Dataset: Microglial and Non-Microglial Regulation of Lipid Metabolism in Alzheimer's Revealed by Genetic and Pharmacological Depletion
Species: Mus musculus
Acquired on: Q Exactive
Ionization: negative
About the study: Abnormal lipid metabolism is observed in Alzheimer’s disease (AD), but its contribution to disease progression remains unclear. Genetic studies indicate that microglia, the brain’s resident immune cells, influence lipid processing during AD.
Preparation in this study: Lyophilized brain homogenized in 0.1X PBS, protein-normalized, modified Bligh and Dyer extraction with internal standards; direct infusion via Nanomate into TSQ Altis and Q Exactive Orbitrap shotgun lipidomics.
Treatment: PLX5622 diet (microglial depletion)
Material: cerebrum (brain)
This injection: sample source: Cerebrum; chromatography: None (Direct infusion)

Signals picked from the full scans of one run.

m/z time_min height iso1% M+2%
693.699 0.13 1.2e4 - -
739.064 0.13 1.1e4 - -
574.332 0.13 1.1e4 - -
719.398 0.13 1.0e4 - -
645.386 0.13 8.2e3 - -
692.376 0.13 7.3e3 - -
822.524 0.16 1.4e4 - -
592.947 0.16 1.0e4 - -
559.471 0.16 1.0e4 - -
826.936 0.16 1.0e4 - -
745.500 0.16 8.8e3 - -
680.361 0.16 7.5e3 - -
775.529 0.19 1.5e4 - -
914.581 0.19 1.5e4 - -
781.514 0.19 1.2e4 - -
699.476 0.19 1.2e4 - -
671.463 0.19 1.2e4 - -
729.561 0.19 1.1e4 - -
801.403 0.19 1.0e4 - -
831.592 0.19 9.0e3 - -
743.540 0.19 8.0e3 - -
643.552 0.20 1.4e4 - -
754.573 0.20 1.2e4 - -
637.022 0.20 7.5e3 - -
611.283 0.20 6.6e3 - -
703.516 0.21 1.8e4 - -
725.049 0.21 1.7e4 - -
600.510 0.21 1.6e4 - -
679.405 0.21 1.4e4 - -
675.076 0.21 1.4e4 - -
552.271 0.21 1.2e4 - -
691.087 0.21 1.1e4 - -
587.501 0.21 1.0e4 - -
586.494 0.21 1.0e4 - -
834.617 0.21 9.4e3 - -
701.492 0.21 8.5e3 - -
797.514 0.21 7.5e3 - -
723.454 0.22 1.7e4 - -
793.499 0.22 1.5e4 - -
842.502 0.22 1.5e4 - -
679.466 0.22 1.4e4 - -
581.512 0.22 1.2e4 - -
693.615 0.22 1.2e4 - -
908.535 0.22 1.2e4 - -
693.668 0.22 8.2e3 - -
615.079 0.23 1.5e4 - -
775.506 0.23 1.4e4 - -
787.394 0.23 1.3e4 - -
759.498 0.23 1.3e4 - -
721.335 0.23 1.3e4 - -
822.524 0.23 1.2e4 - -
665.271 0.23 1.1e4 - -
634.323 0.23 1.1e4 - -
699.978 0.23 1.1e4 - -
693.638 0.23 1.7e4 - -
693.656 0.23 1.6e4 - -
587.369 0.23 8.3e3 - -
856.604 0.24 1.7e4 - -
866.588 0.24 1.4e4 - -
796.517 0.24 1.3e4 - -
792.934 0.24 1.2e4 - -
776.506 0.24 1.2e4 - -
606.377 0.24 1.2e4 - -
771.429 0.25 1.8e4 - -
617.369 0.25 1.8e4 - -
683.001 0.25 1.7e4 - -
699.476 0.25 1.7e4 - -
750.480 0.25 1.3e4 - -
917.485 0.25 1.1e4 - -
571.288 0.25 1.0e4 - -
976.927 0.25 9.8e3 - -
603.249 0.26 1.6e4 - -
642.944 0.26 1.6e4 - -
974.829 0.26 1.5e4 - -
730.545 0.26 1.3e4 - -
844.560 0.26 1.2e4 - -
783.498 0.26 1.2e4 - -
583.229 0.26 1.1e4 - -
727.045 0.26 1.1e4 - -
771.359 0.26 1.0e4 - -
608.318 0.26 1.0e4 - -
727.526 0.26 9.9e3 - -
742.937 0.26 9.6e3 - -
604.324 0.26 9.4e3 - -
720.956 0.27 8.8e3 - -
585.363 0.28 1.0e4 - -
717.524 0.28 1.0e4 - -
694.356 0.29 1.8e4 - -
700.483 0.29 1.7e4 - -
783.978 0.29 1.6e4 - -
627.098 0.29 1.6e4 - -
730.978 0.29 1.5e4 - -
754.572 0.29 1.4e4 - -
787.566 0.29 1.4e4 - -
875.608 0.29 1.2e4 - -
565.518 0.29 1.2e4 - -
744.994 0.29 1.2e4 - -
822.576 0.29 1.1e4 - -
784.511 0.29 1.5e4 - -
831.535 0.29 1.4e4 - -
